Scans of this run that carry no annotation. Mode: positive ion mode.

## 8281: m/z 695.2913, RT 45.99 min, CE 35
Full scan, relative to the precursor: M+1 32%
271.2020, 143 | 343.2946, 154 | 344.0034, 72 | 373.2369, 111 | 468.2629, 74 | 475.2424, 107 | 517.1071, 128 | 519.2892, 859 | 538.2896, 292 | 619.1354, 271 | 635.3237, 110 | 651.3324, 435 | 659.2768, 999 | 663.1806, 155 | 667.3303, 192 | 672.0840, 120 | 676.8361, 98 | 677.4381, 289

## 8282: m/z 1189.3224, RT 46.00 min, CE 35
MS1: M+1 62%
597.3071, 291 | 726.2061, 70 | 766.5580, 82 | 780.3815, 273 | 892.7056, 340 | 940.0254, 249 | 958.7347, 82 | 987.3590, 140 | 999.2833, 267 | 1006.8177, 137 | 1037.0554, 723 | 1048.7185, 106 | 1056.5112, 185 | 1108.7415, 423 | 1137.7241, 791 | 1144.8232, 465 | 1156.2661, 999 | 1174.3657, 555

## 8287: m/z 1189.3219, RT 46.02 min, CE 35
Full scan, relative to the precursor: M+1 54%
408.2668, 148 | 442.2342, 395 | 667.2916, 170 | 798.3904, 261 | 900.5150, 250 | 985.4363, 307 | 1005.1487, 365 | 1078.1871, 684 | 1158.0614, 999

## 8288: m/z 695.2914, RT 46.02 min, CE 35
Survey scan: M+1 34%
343.3597, 217 | 397.2662, 119 | 475.1885, 543 | 517.1470, 149 | 519.3410, 805 | 532.1857, 111 | 538.3525, 999 | 565.4970, 260 | 618.8550, 137 | 631.2588, 162 | 648.9525, 195 | 651.3080, 684 | 659.4118, 954 | 663.3955, 472 | 666.6104, 140 | 667.8401, 337 | 676.5524, 778 | 677.3372, 503

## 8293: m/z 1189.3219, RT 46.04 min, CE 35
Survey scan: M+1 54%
808.2186, 660 | 823.5482, 418 | 907.9497, 999 | 996.0541, 320 | 1032.6921, 937 | 1170.6035, 313

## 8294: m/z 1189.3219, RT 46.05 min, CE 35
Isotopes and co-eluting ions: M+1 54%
569.9765, 331 | 594.7841, 998 | 675.6344, 140 | 762.2819, 129 | 786.9565, 108 | 844.2255, 68 | 911.4524, 209 | 964.7900, 209 | 986.0339, 545 | 997.0228, 999 | 998.5247, 598 | 1058.1418, 351 | 1101.9432, 235 | 1105.3978, 157 | 1114.2498, 178 | 1153.8323, 887 | 1171.2108, 629 | 1171.8689, 643

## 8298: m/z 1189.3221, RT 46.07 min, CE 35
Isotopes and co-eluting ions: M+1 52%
641.4736, 191 | 720.5425, 74 | 943.3663, 774 | 991.2657, 80 | 1057.7900, 259 | 1065.2761, 999

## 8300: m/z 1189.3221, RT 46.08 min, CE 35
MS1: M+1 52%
462.9870, 253 | 654.9691, 161 | 829.3268, 163 | 857.0072, 428 | 919.5509, 158 | 1030.0105, 177 | 1057.4717, 544 | 1059.5042, 266 | 1079.2963, 170 | 1088.4406, 999 | 1089.1824, 285 | 1145.5568, 186 | 1156.3600, 152 | 1157.7605, 242 | 1160.2141, 409 | 1160.9438, 186 | 1170.1674, 311 | 1171.5208, 156

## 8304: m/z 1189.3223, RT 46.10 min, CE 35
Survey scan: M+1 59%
587.1238, 253 | 857.9867, 366 | 924.0844, 664 | 1026.3745, 285 | 1043.0608, 300 | 1066.8490, 999 | 1170.6344, 636 | 1171.4114, 634

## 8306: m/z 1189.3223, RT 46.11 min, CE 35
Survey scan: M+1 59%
607.2337, 132 | 627.0375, 92 | 669.1859, 203 | 780.8217, 512 | 792.3229, 203 | 803.2937, 175 | 817.6376, 574 | 863.5374, 123 | 925.6869, 217 | 965.8160, 100 | 1057.3899, 421 | 1062.6732, 307 | 1081.1399, 195 | 1088.1598, 999 | 1089.0985, 493 | 1169.4432, 286 | 1171.2812, 76 | 1172.8291, 363

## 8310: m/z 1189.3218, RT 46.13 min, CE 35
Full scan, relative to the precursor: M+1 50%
612.1912, 250 | 654.4086, 859 | 727.4408, 559 | 933.5935, 999 | 971.6292, 267 | 1026.2755, 826 | 1072.9509, 996

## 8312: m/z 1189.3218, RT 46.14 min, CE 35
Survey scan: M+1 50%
513.4299, 452 | 542.3667, 579 | 608.2650, 450 | 622.0365, 310 | 676.8276, 688 | 716.4554, 296 | 738.2126, 350 | 889.2020, 509 | 907.4326, 450 | 910.3528, 549 | 924.6731, 758 | 991.4589, 457 | 1013.7506, 410 | 1053.9426, 328 | 1119.8491, 999 | 1152.9785, 433 | 1164.4900, 563 | 1168.5215, 643

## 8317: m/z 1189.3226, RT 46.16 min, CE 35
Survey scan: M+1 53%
343.1688, 999 | 644.6382, 119 | 706.4025, 321 | 718.2310, 286 | 904.7347, 484 | 941.6849, 176 | 1012.1055, 91 | 1102.7216, 673 | 1112.4255, 192 | 1130.7036, 233 | 1144.3875, 305 | 1145.8135, 404 | 1157.8082, 474 | 1170.5974, 972

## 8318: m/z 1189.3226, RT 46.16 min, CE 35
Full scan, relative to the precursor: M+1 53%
632.2422, 185 | 918.2546, 362 | 1014.5823, 821 | 1024.2595, 174 | 1075.9478, 205 | 1079.7488, 418 | 1088.5092, 574 | 1089.1316, 353 | 1098.0161, 780 | 1110.7693, 163 | 1111.6893, 252 | 1119.9871, 327 | 1127.2095, 814 | 1142.0565, 457 | 1153.3221, 232 | 1160.2561, 350 | 1168.9386, 999 | 1171.2380, 541

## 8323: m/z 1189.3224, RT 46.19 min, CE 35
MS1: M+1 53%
345.3482, 520 | 823.4578, 528 | 835.8154, 500 | 850.5520, 272 | 857.7568, 381 | 891.4258, 520 | 907.6716, 346 | 952.6965, 303 | 961.9028, 350 | 1026.3683, 334 | 1027.5239, 999 | 1055.7793, 765 | 1086.7646, 345 | 1131.8176, 581 | 1153.4329, 841 | 1157.2130, 635 | 1170.8174, 659 | 1171.6079, 282

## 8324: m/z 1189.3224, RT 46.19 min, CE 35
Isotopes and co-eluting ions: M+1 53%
687.2281, 190 | 701.1647, 166 | 707.4399, 226 | 812.5724, 177 | 915.6504, 270 | 998.0383, 225 | 1055.7064, 387 | 1079.1304, 592 | 1088.5798, 454 | 1089.1973, 310 | 1092.9581, 256 | 1138.2804, 320 | 1153.5339, 171 | 1160.3033, 244 | 1168.5010, 163 | 1169.4343, 999 | 1171.1194, 241 | 1173.7622, 523

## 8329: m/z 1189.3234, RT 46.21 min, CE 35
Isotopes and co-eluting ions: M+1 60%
432.4922, 469 | 596.9354, 66 | 650.9407, 136 | 810.6281, 184 | 981.2290, 463 | 996.5356, 195 | 1011.6575, 407 | 1012.7131, 253 | 1014.4823, 364 | 1039.4257, 994 | 1056.7300, 138 | 1065.8196, 249 | 1080.5355, 159 | 1141.2808, 692 | 1170.4497, 999 | 1171.4825, 142

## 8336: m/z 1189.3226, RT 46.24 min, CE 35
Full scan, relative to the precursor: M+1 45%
422.4537, 123 | 558.6409, 90 | 621.5405, 314 | 686.8783, 155 | 724.2177, 125 | 785.9742, 154 | 822.0444, 134 | 847.5825, 107 | 886.4718, 207 | 1006.0444, 146 | 1012.6096, 62 | 1013.5793, 475 | 1026.8051, 158 | 1030.5637, 187 | 1080.8772, 392 | 1113.7675, 77 | 1156.7053, 654 | 1170.7424, 999

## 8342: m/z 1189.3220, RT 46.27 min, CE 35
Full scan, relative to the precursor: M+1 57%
680.4020, 336 | 682.8558, 671 | 717.5367, 388 | 810.4716, 370 | 829.6006, 505 | 857.5583, 711 | 868.5905, 389 | 895.5292, 302 | 919.6313, 444 | 991.6899, 178 | 1008.8286, 318 | 1026.7673, 320 | 1041.7869, 580 | 1050.7198, 268 | 1095.4075, 996 | 1114.8861, 268 | 1122.9675, 999 | 1145.6493, 919

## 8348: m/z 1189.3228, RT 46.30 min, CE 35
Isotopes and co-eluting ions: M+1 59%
413.3339, 62 | 570.5753, 174 | 665.8923, 82 | 690.6619, 249 | 876.3184, 264 | 907.7827, 236 | 954.7594, 333 | 966.6548, 282 | 976.4261, 137 | 1008.4651, 188 | 1026.2991, 118 | 1027.0531, 146 | 1104.8390, 999 | 1152.4810, 329 | 1156.5326, 324 | 1170.9718, 662

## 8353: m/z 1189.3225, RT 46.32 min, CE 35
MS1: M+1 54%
551.9515, 210 | 610.3873, 999 | 819.7669, 321 | 864.5095, 420 | 927.8138, 435 | 973.9625, 83 | 993.0032, 381 | 1000.6189, 628 | 1057.6478, 269 | 1096.6166, 265 | 1114.3698, 539 | 1132.7251, 445 | 1152.4131, 226 | 1170.5408, 537 | 1171.3505, 534

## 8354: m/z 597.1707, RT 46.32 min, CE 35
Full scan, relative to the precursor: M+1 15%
286.2894, 26 | 287.1270, 26 | 301.0918, 962 | 302.1772, 999 | 303.1915, 611 | 434.2098, 40 | 463.2130, 230 | 464.1585, 431 | 465.2427, 466

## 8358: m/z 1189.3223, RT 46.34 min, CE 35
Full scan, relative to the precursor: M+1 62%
922.4727, 319 | 956.3208, 118 | 997.4762, 62 | 1039.7074, 239 | 1113.8027, 61 | 1134.6993, 226 | 1156.6663, 999 | 1163.5514, 829 | 1172.4570, 92

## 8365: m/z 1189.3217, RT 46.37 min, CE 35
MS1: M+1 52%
467.1835, 62 | 490.3307, 155 | 495.1680, 179 | 571.2996, 132 | 599.3676, 85 | 613.2197, 104 | 629.1854, 400 | 668.4279, 167 | 851.4836, 149 | 911.2732, 177 | 1053.3948, 356 | 1088.1987, 999 | 1089.1256, 348 | 1110.2021, 161 | 1119.6157, 625 | 1127.6832, 214 | 1160.2990, 207 | 1170.0146, 138

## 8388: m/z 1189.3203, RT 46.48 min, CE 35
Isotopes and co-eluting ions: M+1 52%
956.8391, 999

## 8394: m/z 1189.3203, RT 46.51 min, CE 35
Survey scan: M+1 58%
1058.1086, 999

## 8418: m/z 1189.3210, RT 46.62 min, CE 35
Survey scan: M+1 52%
1160.2534, 999

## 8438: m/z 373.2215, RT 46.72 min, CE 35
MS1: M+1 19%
119.1048, 101 | 123.9170, 24 | 135.0381, 79 | 154.1947, 48 | 175.1220, 138 | 193.1669, 274 | 211.1630, 999 | 220.1467, 48 | 271.0908, 37 | 313.2307, 120 | 317.1888, 72 | 327.2850, 24 | 331.3105, 23 | 345.3741, 75 | 355.2556, 318 | 356.4164, 76 | 358.1815, 35 | 364.3461, 56

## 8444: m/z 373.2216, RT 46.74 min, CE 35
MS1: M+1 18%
109.0971, 30 | 119.0581, 125 | 122.9847, 24 | 133.1195, 28 | 135.1132, 157 | 175.1503, 206 | 192.9867, 320 | 211.0883, 999 | 313.0038, 47 | 316.9871, 24 | 344.9823, 45 | 355.3045, 104

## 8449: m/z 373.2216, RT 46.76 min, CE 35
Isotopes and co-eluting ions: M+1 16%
119.1086, 71 | 133.1106, 28 | 135.0569, 137 | 175.1353, 178 | 193.1681, 281 | 211.0885, 999 | 355.3463, 96

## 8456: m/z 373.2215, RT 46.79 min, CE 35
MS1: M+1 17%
119.0861, 185 | 133.1073, 37 | 135.0114, 109 | 154.1751, 51 | 175.2097, 149 | 193.1541, 343 | 211.1323, 999 | 226.9922, 30 | 229.1408, 33 | 295.1301, 38 | 299.6996, 42 | 312.3471, 39 | 313.2179, 64 | 323.1415, 31 | 345.2843, 37 | 351.6978, 29 | 355.2127, 613 | 356.2238, 49

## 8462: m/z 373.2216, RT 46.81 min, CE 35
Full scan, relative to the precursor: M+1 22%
118.8623, 140 | 135.1272, 142 | 175.1780, 100 | 193.0665, 244 | 211.1420, 999 | 311.3606, 51 | 312.3109, 77 | 313.1554, 155 | 314.3444, 47 | 317.2136, 56 | 322.0348, 45 | 326.3537, 27 | 343.4083, 23 | 345.1562, 103 | 355.2692, 466 | 356.2862, 33 | 359.1305, 44 | 364.3840, 48

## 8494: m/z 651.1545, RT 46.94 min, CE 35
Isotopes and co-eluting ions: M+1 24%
271.0661, 999 | 433.1473, 266 | 489.1099, 32 | 519.2010, 22

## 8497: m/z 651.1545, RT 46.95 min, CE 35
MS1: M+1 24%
271.0893, 999 | 272.0592, 946 | 273.0818, 122 | 433.2019, 195 | 434.1335, 393 | 435.1459, 82 | 490.2069, 62 | 520.1820, 30

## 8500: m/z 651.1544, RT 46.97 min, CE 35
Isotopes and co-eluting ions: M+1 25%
271.0823, 999 | 433.1075, 253 | 489.1390, 32 | 519.1865, 22

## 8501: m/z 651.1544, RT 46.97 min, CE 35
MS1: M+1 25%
271.1011, 999 | 272.0923, 121 | 433.0709, 291 | 434.1715, 50 | 489.1915, 41 | 519.2424, 26

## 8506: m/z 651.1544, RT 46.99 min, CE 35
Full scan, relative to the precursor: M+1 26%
271.0807, 999 | 433.0995, 261 | 489.1662, 31 | 519.2220, 23

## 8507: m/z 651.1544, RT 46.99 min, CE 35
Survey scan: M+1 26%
271.0647, 999 | 272.1333, 108 | 433.1133, 283 | 434.1805, 49 | 489.2213, 33 | 519.1953, 33

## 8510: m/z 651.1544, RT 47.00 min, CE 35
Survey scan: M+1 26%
271.0910, 999 | 272.0756, 908 | 273.0931, 123 | 433.1292, 182 | 434.1102, 357 | 435.1739, 68 | 490.2629, 47 | 519.2322, 21 | 520.2581, 59 | 566.2539, 20

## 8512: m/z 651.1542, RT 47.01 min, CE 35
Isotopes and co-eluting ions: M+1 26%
271.1086, 999 | 433.1024, 252 | 489.1624, 32 | 519.2388, 39

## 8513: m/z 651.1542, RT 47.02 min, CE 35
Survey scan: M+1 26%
271.0728, 999 | 272.1425, 120 | 433.0941, 286 | 434.1479, 37 | 489.1830, 31 | 519.1797, 40

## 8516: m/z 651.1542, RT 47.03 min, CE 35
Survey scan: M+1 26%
271.1044, 999 | 272.0685, 991 | 273.0929, 107 | 433.0948, 182 | 434.1212, 370 | 435.1720, 65 | 489.2023, 25 | 490.2097, 52 | 519.3398, 29 | 520.1971, 80

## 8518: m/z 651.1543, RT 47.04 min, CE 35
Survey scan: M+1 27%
271.0387, 999 | 433.1494, 235 | 489.2072, 29 | 519.2227, 50

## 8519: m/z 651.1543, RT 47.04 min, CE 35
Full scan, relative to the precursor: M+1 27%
271.0894, 999 | 272.1381, 109 | 433.1141, 251 | 434.1852, 47 | 489.1748, 27 | 519.2182, 60

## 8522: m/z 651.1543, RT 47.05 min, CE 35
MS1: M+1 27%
271.1506, 999 | 272.1026, 870 | 273.1942, 109 | 433.1859, 167 | 434.1657, 353 | 435.1262, 69 | 490.2059, 51 | 519.3306, 42 | 520.2014, 110 | 521.1809, 23 | 566.2791, 23

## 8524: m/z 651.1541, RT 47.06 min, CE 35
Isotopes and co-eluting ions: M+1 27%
271.1042, 999 | 433.1166, 242 | 489.2441, 24 | 519.2293, 80

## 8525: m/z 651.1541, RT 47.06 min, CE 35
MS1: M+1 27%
271.0688, 999 | 272.0552, 125 | 433.1215, 262 | 434.1945, 34 | 489.2169, 34 | 519.2030, 97

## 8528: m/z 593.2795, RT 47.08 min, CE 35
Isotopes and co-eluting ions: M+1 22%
243.0692, 399 | 270.9483, 174 | 281.1213, 180 | 333.2610, 287 | 428.1793, 121 | 431.2573, 255 | 446.4200, 172 | 471.6595, 200 | 506.2986, 127 | 531.1271, 189 | 547.4708, 126 | 549.3076, 298 | 557.3737, 128 | 565.2283, 148 | 570.9338, 203 | 574.3129, 376 | 575.4753, 999 | 576.3592, 179

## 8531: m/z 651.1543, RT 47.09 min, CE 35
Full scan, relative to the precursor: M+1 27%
271.0912, 999 | 272.2003, 112 | 433.0967, 227 | 434.2228, 35 | 489.1443, 27 | 519.1462, 109 | 520.2004, 22 | 565.1878, 21

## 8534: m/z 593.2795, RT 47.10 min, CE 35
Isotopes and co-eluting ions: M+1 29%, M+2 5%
243.1787, 315 | 271.2236, 246 | 301.0893, 153 | 327.1424, 155 | 365.1491, 139 | 395.3430, 137 | 431.4879, 290 | 461.3729, 124 | 488.8624, 149 | 549.3906, 414 | 557.3944, 313 | 562.6046, 160 | 565.3437, 146 | 571.0385, 144 | 574.5605, 759 | 575.3792, 999 | 576.5358, 146 | 583.9660, 166

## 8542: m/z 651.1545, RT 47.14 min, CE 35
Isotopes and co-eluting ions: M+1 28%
271.1151, 999 | 433.1731, 198 | 489.2254, 23 | 519.1712, 187

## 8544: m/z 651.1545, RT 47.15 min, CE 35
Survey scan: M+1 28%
271.0488, 999 | 272.1812, 117 | 433.1199, 182 | 434.2324, 32 | 519.1322, 184 | 520.1759, 42 | 565.2332, 24

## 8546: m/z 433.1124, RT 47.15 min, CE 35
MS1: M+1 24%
271.0767, 999

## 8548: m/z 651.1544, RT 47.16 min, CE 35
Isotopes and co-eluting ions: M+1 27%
271.1047, 999 | 433.1531, 174 | 519.2303, 205

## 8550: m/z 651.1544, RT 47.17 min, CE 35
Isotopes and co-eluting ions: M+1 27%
271.0645, 999 | 272.0580, 125 | 433.0814, 165 | 434.2093, 29 | 489.1822, 20 | 519.1035, 215 | 520.2350, 49 | 565.1428, 20

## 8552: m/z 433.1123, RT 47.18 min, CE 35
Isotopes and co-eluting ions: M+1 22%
271.0734, 999

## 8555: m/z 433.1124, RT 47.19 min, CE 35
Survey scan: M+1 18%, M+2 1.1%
271.0535, 999

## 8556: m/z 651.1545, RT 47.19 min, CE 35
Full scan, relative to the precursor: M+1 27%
271.1083, 999 | 272.0861, 123 | 433.1022, 176 | 434.2137, 25 | 519.1647, 208 | 520.2215, 44 | 565.1512, 30

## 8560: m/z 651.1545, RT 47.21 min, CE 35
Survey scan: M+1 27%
271.0584, 999 | 433.1392, 148 | 519.2300, 191 | 565.2545, 26

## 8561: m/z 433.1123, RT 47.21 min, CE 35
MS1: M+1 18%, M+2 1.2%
271.0487, 999

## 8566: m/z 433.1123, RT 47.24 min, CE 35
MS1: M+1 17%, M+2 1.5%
271.0911, 999

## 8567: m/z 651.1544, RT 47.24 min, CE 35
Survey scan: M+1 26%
271.1140, 999 | 433.1154, 141 | 519.1423, 206 | 565.2220, 22

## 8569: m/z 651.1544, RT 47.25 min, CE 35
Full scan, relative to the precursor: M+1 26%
271.1061, 999 | 272.0583, 110 | 433.1187, 154 | 434.1951, 22 | 519.1655, 228 | 520.1540, 45 | 565.1416, 26

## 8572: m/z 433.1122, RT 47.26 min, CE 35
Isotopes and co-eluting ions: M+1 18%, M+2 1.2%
271.0414, 999

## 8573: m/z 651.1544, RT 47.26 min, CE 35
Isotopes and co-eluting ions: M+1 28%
271.0677, 999 | 433.1876, 146 | 519.1834, 209 | 565.2524, 30

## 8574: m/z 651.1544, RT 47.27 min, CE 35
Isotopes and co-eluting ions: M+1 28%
271.1076, 999 | 272.0502, 109 | 433.1099, 151 | 434.1950, 25 | 519.1306, 205 | 520.1935, 42 | 565.0944, 25

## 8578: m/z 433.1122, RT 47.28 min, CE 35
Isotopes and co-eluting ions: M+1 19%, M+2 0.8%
271.0934, 999

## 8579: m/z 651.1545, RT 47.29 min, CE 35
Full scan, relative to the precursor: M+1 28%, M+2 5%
271.0766, 999 | 433.0966, 144 | 519.1163, 220 | 565.1242, 26

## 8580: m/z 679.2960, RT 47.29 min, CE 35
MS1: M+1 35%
371.2479, 30 | 373.1350, 26 | 464.3686, 51 | 490.2274, 58 | 508.3959, 22 | 522.2531, 999 | 523.3057, 82 | 524.3428, 24 | 611.3089, 50 | 619.3107, 22 | 629.2391, 96 | 643.2958, 399 | 647.4086, 356 | 660.5583, 34 | 661.3287, 207

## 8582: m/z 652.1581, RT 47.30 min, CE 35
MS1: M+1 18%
271.0970, 999 | 272.1002, 121 | 433.1052, 145 | 434.2186, 24 | 519.1465, 281 | 520.3298, 57 | 565.1027, 25

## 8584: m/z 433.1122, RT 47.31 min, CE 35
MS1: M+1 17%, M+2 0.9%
271.0730, 999

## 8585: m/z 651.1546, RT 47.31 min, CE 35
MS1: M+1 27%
271.0595, 999 | 433.2300, 106 | 519.1579, 278 | 565.0607, 25

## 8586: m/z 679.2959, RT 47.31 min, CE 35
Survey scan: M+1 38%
371.2290, 31 | 373.1055, 20 | 464.2991, 61 | 490.3428, 58 | 508.2886, 26 | 522.2296, 999 | 523.3120, 57 | 611.3036, 49 | 619.3886, 22 | 629.3191, 115 | 643.2671, 375 | 647.2802, 364 | 661.2134, 211

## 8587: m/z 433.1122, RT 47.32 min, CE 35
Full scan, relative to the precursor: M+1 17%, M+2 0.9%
271.1163, 999 | 272.1006, 114

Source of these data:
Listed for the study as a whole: Petroselinum crispum, blank sample
Instrument: LTQ-FT (Thermo Fisher Scientific)
Sample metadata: treatment: cultivation shelf grown, 34S labeled; organism: Petroselinum crispum; cultivar: Paramount
Study: LC-MS analysis of parsley
Repository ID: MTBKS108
